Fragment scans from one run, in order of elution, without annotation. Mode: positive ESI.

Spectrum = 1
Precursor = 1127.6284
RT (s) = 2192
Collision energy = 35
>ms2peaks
468.4217 284,
767.4086 274,
1054.6011 999,
1062.3557 220,
1081.8867 398,
1108.5791 993

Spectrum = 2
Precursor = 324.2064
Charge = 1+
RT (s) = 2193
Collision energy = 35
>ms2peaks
268.1747 999

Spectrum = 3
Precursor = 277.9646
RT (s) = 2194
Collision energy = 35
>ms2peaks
174.9626 75,
179.9781 48,
231.1686 60,
235.1954 999,
236.2995 291,
237.0325 698,
254.7542 60,
256.9951 66,
259.2914 44,
260.1464 98

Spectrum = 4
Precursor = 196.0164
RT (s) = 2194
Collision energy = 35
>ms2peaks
89.0588 67,
110.0496 41,
133.0950 73,
134.1755 68,
138.0006 999,
138.9431 185,
151.8578 61,
154.9540 757,
163.0801 44,
169.8055 47,
178.0473 52

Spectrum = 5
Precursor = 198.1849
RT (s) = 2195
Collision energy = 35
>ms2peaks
67.0479 223,
68.9530 456,
71.0719 121,
72.0064 173,
79.0153 193,
80.9632 445,
82.9758 974,
85.9956 210,
92.9687 476,
94.9566 517,
96.0204 59,
96.9637 999,
99.9229 372,
107.0787 475,
108.9872 112,
110.9914 414,
114.0831 330,
121.0893 555,
125.1135 138,
128.1614 313,
135.0536 119,
138.1124 63,
139.0191 111,
142.1044 93,
157.0170 576,
163.0931 182,
180.1239 261,
181.1009 120

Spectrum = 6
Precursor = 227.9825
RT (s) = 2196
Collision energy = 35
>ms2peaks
186.9170 999

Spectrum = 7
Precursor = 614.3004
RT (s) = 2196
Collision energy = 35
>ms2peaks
290.9655 161,
357.2493 80,
436.0048 236,
444.1154 290,
478.4492 167,
514.7525 127,
538.3574 261,
551.1660 343,
567.9734 741,
569.4898 168,
570.8088 174,
572.8607 156,
577.7549 175,
578.7788 346,
580.9084 144,
588.2667 330,
593.6006 110,
595.5085 535,
596.1736 999,
599.7275 411,
602.0770 666,
605.6508 256

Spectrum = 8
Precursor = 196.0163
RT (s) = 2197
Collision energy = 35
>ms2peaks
89.0203 72,
133.0674 53,
137.9817 999,
139.0883 117,
151.1928 44,
154.9445 664,
178.0943 66,
184.1860 48

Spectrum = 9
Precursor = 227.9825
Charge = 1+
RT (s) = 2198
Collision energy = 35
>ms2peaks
186.9172 999,
209.9402 46

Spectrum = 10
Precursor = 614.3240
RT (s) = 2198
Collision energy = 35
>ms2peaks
222.9858 367,
332.8454 99,
336.9138 144,
411.7347 300,
413.3583 200,
467.9944 217,
472.6913 162,
486.9522 217,
500.2145 630,
515.0552 303,
536.9672 199,
539.3611 208,
542.5335 254,
555.7325 787,
556.4284 116,
568.1437 999,
569.4808 290,
573.2980 97,
578.0734 144,
579.2437 513,
585.2841 162,
585.9489 144,
586.6705 294,
593.8554 198,
595.5673 681,
597.6336 842,
598.8622 98,
606.0695 788

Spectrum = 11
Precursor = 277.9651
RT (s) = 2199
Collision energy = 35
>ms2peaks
196.0919 44,
217.1064 40,
233.0337 56,
235.1959 999,
236.2717 298,
236.9183 369,
243.7780 44,
259.3148 112,
260.1780 80

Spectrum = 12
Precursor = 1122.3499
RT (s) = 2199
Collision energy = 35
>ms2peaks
434.1514 61,
766.1417 65,
778.1129 129,
878.3861 122,
879.2877 97,
880.1844 48,
890.2389 195,
891.3735 41,
970.0707 41,
990.2058 999,
991.2722 164

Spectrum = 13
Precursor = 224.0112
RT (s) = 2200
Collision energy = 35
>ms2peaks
153.1680 69,
164.8134 55,
182.9585 999,
201.0117 56,
206.2279 77,
207.0923 145,
208.0549 71

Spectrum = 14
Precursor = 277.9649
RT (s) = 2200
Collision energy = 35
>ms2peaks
189.1138 62,
231.1473 43,
235.2049 999,
236.2303 239,
237.1238 427,
259.7602 205

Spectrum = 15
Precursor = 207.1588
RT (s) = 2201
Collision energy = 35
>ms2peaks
89.0266 277,
133.0264 537,
145.0884 311,
151.0713 999,
165.1353 57,
165.9631 70,
189.0623 76

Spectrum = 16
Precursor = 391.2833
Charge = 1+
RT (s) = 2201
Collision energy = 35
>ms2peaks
148.9753 999,
150.0435 471,
167.0366 292,
168.0910 204,
175.0928 62,
257.2905 52,
260.7746 125,
261.8472 170,
278.8397 137,
279.9669 301,
296.2568 75,
310.9939 50,
328.6823 63,
346.1396 106,
347.3592 46,
348.2965 95,
351.1230 171,
374.2375 211,
375.2384 157,
379.9333 75

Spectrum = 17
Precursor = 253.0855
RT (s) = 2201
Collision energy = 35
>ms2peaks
88.9882 67,
96.9976 43,
98.9958 106,
110.9876 41,
128.8522 187,
141.1759 63,
151.0672 973,
157.1103 51,
176.9790 97,
182.1500 86,
191.0424 41,
195.0332 95,
196.0133 41,
197.1792 299,
207.0186 152,
209.0191 70,
210.0737 45,
211.0284 168,
212.1915 71,
225.0453 565,
231.9831 98,
234.9368 999,
237.9825 233,
241.2103 142

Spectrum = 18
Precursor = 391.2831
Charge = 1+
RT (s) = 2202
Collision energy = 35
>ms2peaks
148.9292 999,
150.0412 381,
167.9954 114,
279.9152 181,
329.0121 167,
346.9353 170,
350.9874 45,
374.3372 70,
375.1247 66

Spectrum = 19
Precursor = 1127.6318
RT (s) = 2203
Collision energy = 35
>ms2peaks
354.4107 266,
1083.7876 588,
1110.1400 999

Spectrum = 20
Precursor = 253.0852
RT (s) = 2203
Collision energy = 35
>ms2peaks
89.0128 66,
105.1128 53,
119.0986 40,
129.0397 135,
149.1128 129,
151.0450 456,
174.9342 204,
176.9886 101,
179.0876 40,
183.0827 103,
189.0973 170,
194.0904 101,
195.1173 118,
196.9634 107,
206.8598 108,
212.1016 350,
225.2439 377,
234.9249 999,
238.1270 109

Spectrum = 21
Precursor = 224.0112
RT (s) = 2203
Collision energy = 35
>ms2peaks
152.9628 209,
167.1318 41,
182.9517 999,
195.0941 86,
200.8254 126,
206.0791 50,
207.0408 134,
208.1025 92

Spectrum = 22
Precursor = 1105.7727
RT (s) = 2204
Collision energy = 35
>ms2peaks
1061.8965 596,
1077.5063 999,
1085.3184 734,
1092.5900 253

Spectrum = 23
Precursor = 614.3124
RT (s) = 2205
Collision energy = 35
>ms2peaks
414.2900 438,
457.4039 251,
484.0477 503,
500.4078 204,
526.0529 483,
535.1311 241,
546.6131 298,
549.0846 90,
568.2065 734,
572.6132 461,
578.1393 175,
590.6102 71,
595.0439 457,
596.9734 999,
599.1379 100

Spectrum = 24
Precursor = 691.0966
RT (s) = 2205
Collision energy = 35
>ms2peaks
453.2355 185,
494.4363 75,
554.6526 178,
564.8015 168,
571.1423 88,
595.2797 501,
603.5432 181,
644.9064 493,
662.8087 140,
673.0058 999,
673.6936 150,
682.7368 447

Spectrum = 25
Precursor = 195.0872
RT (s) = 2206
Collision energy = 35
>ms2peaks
89.0603 86,
109.9786 50,
133.0426 87,
137.9668 999,
150.9268 54,
176.9909 130

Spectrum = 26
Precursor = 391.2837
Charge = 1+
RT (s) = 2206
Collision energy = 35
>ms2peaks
149.0645 999,
150.1100 294,
166.9562 257,
167.9968 121,
187.2295 99,
210.8961 46,
261.0358 58,
280.1967 81,
308.1983 69,
311.2131 51,
328.3057 41,
334.3157 61,
347.0278 90,
355.9466 41,
364.0787 52,
371.9923 84,
374.1872 86,
375.1006 50

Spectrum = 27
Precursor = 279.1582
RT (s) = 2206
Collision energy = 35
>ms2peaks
148.9679 500,
166.9256 407,
204.8861 999,
233.0527 53,
236.9772 47,
237.9451 190,
256.0508 44,
258.2936 69,
260.9471 218

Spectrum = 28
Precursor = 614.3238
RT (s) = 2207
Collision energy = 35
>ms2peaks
297.1286 182,
331.3016 694,
464.2642 674,
485.3220 247,
493.2658 415,
496.9177 110,
502.2624 716,
540.3963 346,
567.9088 999,
571.0607 132,
573.1761 666,
576.9977 153,
579.1392 923,
584.4808 102,
587.0047 337,
588.1652 505,
592.2202 924,
595.9980 938,
596.8546 995,
598.2347 176,
605.0336 779

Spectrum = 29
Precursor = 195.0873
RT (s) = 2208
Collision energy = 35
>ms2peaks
89.0179 139,
133.0547 136,
138.0727 999,
151.0864 60,
153.9763 54,
162.9785 57,
177.0875 109

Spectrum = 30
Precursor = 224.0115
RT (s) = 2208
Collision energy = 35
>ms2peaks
153.1275 175,
165.1224 47,
182.9462 999,
195.8664 83,
200.9924 98,
205.1521 139,
205.9612 55,
207.0825 274,
208.0239 92

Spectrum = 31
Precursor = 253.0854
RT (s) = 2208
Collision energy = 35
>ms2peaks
82.9673 57,
100.8504 65,
106.1413 64,
119.0806 122,
132.9943 194,
137.1122 121,
139.9666 74,
151.0616 716,
151.8168 100,
163.2056 41,
165.1770 65,
171.0780 55,
174.8625 79,
176.8160 318,
184.2021 54,
186.0516 63,
197.0809 410,
207.2352 124,
211.0891 194,
212.0860 275,
220.0628 58,
224.1301 135,
225.2704 417,
231.9158 159,
235.1899 999,
238.1298 222

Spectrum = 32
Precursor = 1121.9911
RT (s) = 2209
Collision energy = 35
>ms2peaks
432.0640 56,
575.1148 45,
766.3008 70,
778.2015 155,
778.9852 134,
790.0220 73,
878.1272 401,
879.2140 73,
890.1228 439,
990.1068 999,
991.1514 304

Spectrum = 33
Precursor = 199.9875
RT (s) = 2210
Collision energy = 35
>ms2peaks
158.8746 999

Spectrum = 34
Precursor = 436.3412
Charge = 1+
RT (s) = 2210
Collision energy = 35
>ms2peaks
149.0775 58,
390.4410 205,
391.0830 999

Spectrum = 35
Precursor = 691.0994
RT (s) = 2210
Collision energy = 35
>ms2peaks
487.2202 388,
532.1679 924,
534.3061 404,
535.2225 537,
542.8508 200,
578.8752 405,
611.2027 302,
615.4621 154,
637.2885 274,
644.7093 255,
645.7226 450,
647.9171 779,
660.8652 767,
664.0190 256,
665.3675 731,
667.4236 240,
671.4067 547,
672.5546 201,
673.4528 536,
679.6995 999

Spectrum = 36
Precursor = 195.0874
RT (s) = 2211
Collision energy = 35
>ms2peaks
88.9718 94,
133.0910 90,
138.0394 999,
177.1226 92

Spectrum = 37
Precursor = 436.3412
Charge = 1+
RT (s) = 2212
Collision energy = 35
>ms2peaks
149.0552 96,
259.8956 47,
390.4432 217,
391.1640 999,
394.7984 68,
418.2444 80

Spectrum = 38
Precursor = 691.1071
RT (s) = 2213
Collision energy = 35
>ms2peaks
543.0033 246,
555.4475 557,
559.5515 153,
563.0040 154,
580.3560 338,
595.3660 351,
627.9835 157,
645.0519 702,
649.4434 695,
650.5709 193,
661.3062 167,
663.2049 549,
668.5578 800,
671.9988 358,
673.1414 629,
674.1974 999

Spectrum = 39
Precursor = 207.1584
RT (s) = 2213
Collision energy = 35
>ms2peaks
88.9799 152,
133.0630 380,
145.0748 314,
151.0019 999,
165.9713 61,
189.0882 77

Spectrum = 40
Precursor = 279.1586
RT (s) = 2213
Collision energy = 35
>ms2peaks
87.0241 40,
149.0119 523,
166.9398 694,
199.1534 41,
201.1272 127,
204.2302 84,
204.9246 999,
215.0090 44,
221.1244 42,
235.1655 64,
237.2500 68,
237.9221 186,
243.1588 53,
251.2000 74,
260.9157 288,
262.0518 52,
263.1866 43,
270.1584 55

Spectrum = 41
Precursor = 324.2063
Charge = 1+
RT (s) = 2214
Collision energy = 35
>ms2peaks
268.1806 999

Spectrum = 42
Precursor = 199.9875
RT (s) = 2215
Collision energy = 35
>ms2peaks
158.8561 999

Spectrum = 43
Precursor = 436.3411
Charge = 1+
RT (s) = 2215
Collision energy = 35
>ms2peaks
390.9499 999,
395.1194 63,
418.0386 57

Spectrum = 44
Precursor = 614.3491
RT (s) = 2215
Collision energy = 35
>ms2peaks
202.8202 148,
359.0005 538,
360.9169 375,
405.9299 125,
483.8055 332,
497.8746 136,
507.9844 656,
509.7153 414,
534.3456 447,
552.5734 421,
553.5162 361,
561.2935 179,
566.1911 136,
567.8834 905,
568.8566 104,
572.3488 318,
574.0385 362,
576.1146 646,
577.6852 314,
578.3016 340,
579.5056 874,
584.4669 470,
596.0283 999,
598.7394 619,
599.6577 337,
611.8297 670

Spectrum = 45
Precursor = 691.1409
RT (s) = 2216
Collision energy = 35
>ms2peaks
491.8522 488,
546.2994 760,
548.1598 458,
557.2945 203,
614.8653 202,
628.6569 219,
645.2516 350,
646.9321 606,
649.8859 398,
655.0485 737,
663.0574 618,
669.8835 331,
670.7707 449,
672.7993 999,
676.6879 812

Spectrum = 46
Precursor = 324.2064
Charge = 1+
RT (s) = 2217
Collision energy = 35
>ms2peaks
268.1618 999

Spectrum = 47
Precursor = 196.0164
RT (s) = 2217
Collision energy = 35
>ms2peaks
137.9962 999,
139.0578 124,
151.0995 47,
151.9691 78,
154.8361 679

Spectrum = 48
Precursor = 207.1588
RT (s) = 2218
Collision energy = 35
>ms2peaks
89.0117 221,
133.0507 438,
145.0257 293,
151.0724 999,
165.9191 62,
189.1128 130

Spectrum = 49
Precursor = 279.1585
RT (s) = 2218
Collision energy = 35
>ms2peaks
149.0265 628,
166.9217 720,
193.1583 78,
201.0089 136,
204.8942 999,
219.2398 48,
221.0557 100,
222.9909 43,
233.2555 52,
235.2361 43,
237.2778 102,
238.0617 170,
243.2681 139,
261.0932 305

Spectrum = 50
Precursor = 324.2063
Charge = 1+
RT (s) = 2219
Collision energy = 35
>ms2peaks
268.1723 999

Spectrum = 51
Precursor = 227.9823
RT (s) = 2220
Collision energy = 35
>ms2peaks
186.8899 999

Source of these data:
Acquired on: LTQ-FT (Thermo Fisher Scientific)
Sample: a blank or control run
Data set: LC-MS analysis of parsley
